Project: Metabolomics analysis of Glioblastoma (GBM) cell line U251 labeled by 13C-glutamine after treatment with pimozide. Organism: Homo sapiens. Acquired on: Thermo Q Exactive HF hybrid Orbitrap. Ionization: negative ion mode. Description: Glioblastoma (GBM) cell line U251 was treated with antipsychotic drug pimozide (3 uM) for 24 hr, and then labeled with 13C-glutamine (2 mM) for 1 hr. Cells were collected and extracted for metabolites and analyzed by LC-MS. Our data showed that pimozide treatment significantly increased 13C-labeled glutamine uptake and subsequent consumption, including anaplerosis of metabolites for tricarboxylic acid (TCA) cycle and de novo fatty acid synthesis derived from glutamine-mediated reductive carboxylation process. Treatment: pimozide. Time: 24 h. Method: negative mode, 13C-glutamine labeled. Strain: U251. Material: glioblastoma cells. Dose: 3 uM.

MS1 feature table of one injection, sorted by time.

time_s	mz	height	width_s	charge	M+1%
431	227.066	5.3e5	3	-	-
431	161.045	3.4e5	3	-	-
432	293.048	1.9e5	2	-	-
432	307.064	1.7e5	2	-	-
433	374.968	2.9e5	6	-	-
433	254.926	2.2e5	2	-	-
433	210.962	1.9e5	3	-	-
433	304.965	1.9e5	2	-	-
433	236.978	4.3e5	4	-	-
434	196.947	3.0e5	6	-	-
434	96.970	3.5e5	4	-	-
434	507.964	2.3e5	3	-	-
434	443.971	2.3e5	2	-	-
434	457.986	3.8e5	2	-	-
434	472.003	2.6e5	2	-	-
434	535.994	2.2e5	1	-	-
434	676.987	2.1e5	1	-	-
434	525.974	2.1e5	1	-	-
434	608.999	2.8e5	2	-	-
434	526.996	7.4e5	5	-	-
434	389.999	6.7e5	2	-	-
434	375.983	5.5e5	2	-	-
434	541.012	5.2e5	5	-	-
434	168.991	4.1e5	5	-	-
434	336.028	2.2e5	2	-	-
435	371.990	1.1e6	4	-	-
435	512.981	5.2e5	3	-	-
435	521.979	3.5e5	2	-	-
435	404.016	2.8e5	2	-	-
435	468.008	2.6e5	3	-	-
435	460.967	2.1e5	2	-	-
435	542.969	1.8e5	5	-	-
435	307.997	1.3e6	3	-	-
435	594.983	3.8e5	2	-	-
435	400.021	2.5e5	2	-	-
435	580.969	1.7e5	2	-	-
435	459.009	1.2e6	5	-	-
435	444.994	1.0e6	5	-	-
435	386.005	9.7e5	4	-	-
435	254.025	9.6e5	3	-	-
435	322.013	9.1e5	3	-	-
435	473.025	6.3e5	5	-	-
435	307.012	5.8e5	4	-	-
435	405.038	5.8e5	4	-	-
435	453.992	5.5e5	5	-	-
435	474.983	2.5e5	2	-	-
435	453.232	2.5e5	1	-	-
435	374.999	2.2e5	1	-	-
435	389.014	2.1e5	2	-	-
435	318.018	1.2e6	4	1	7
435	306.008	1.9e5	3	-	-
435	382.072	1.7e5	2	-	-
435	368.054	6.7e5	3	-	-
435	284.098	6.7e5	2	-	-
435	401.979	1.9e5	1	-	-
435	159.077	1.8e5	1	-	-
435	387.114	6.5e5	2	-	-
435	439.977	4.4e5	5	-	-
435	363.039	2.5e5	2	-	-
435	437.065	1.4e6	3	-	-
435	300.069	1.2e6	3	-	-
435	500.036	5.6e5	3	-	-
435	295.052	5.0e5	3	-	-
435	436.043	3.3e5	3	-	-
435	519.067	3.1e5	3	-	-
435	565.112	3.1e5	2	-	-
435	521.026	1.9e5	2	-	-
435	504.031	1.8e5	1	-	-
435	450.059	1.8e5	3	-	-
436	217.043	1.4e6	3	-	-
436	228.048	1.0e6	3	-	-
436	74.025	8.2e5	2	-	-
436	218.047	7.1e5	3	-	-
436	359.044	5.6e5	2	-	-
436	560.095	3.5e5	2	-	-
436	154.947	3.1e5	2	-	-
436	568.023	2.5e5	3	-	-
436	505.052	6.4e5	3	-	-
436	152.059	3.4e5	3	-	-
436	340.073	2.9e5	2	-	-
436	209.021	2.3e5	2	-	-
436	511.114	2.1e5	2	-	-
436	171.038	9.1e5	3	-	-
436	273.070	7.9e5	2	1	9
436	337.064	6.4e5	2	-	-
436	105.066	5.2e5	2	-	-
436	543.129	4.1e5	2	-	-
436	216.039	3.8e5	3	-	-
436	318.091	3.4e5	1	-	-
436	346.093	3.3e5	2	-	-
436	132.049	2.4e5	2	-	-
436	187.997	2.3e5	2	-	-
436	195.051	2.3e5	1	-	-
436	362.054	2.1e5	1	-	-
436	173.957	1.9e5	1	-	-
436	319.094	1.8e5	2	-	-
436	555.077	1.7e5	1	-	-
436	628.083	1.7e5	1	-	-
436	234.043	1.7e5	1	-	-
436	239.025	1.4e6	4	-	-
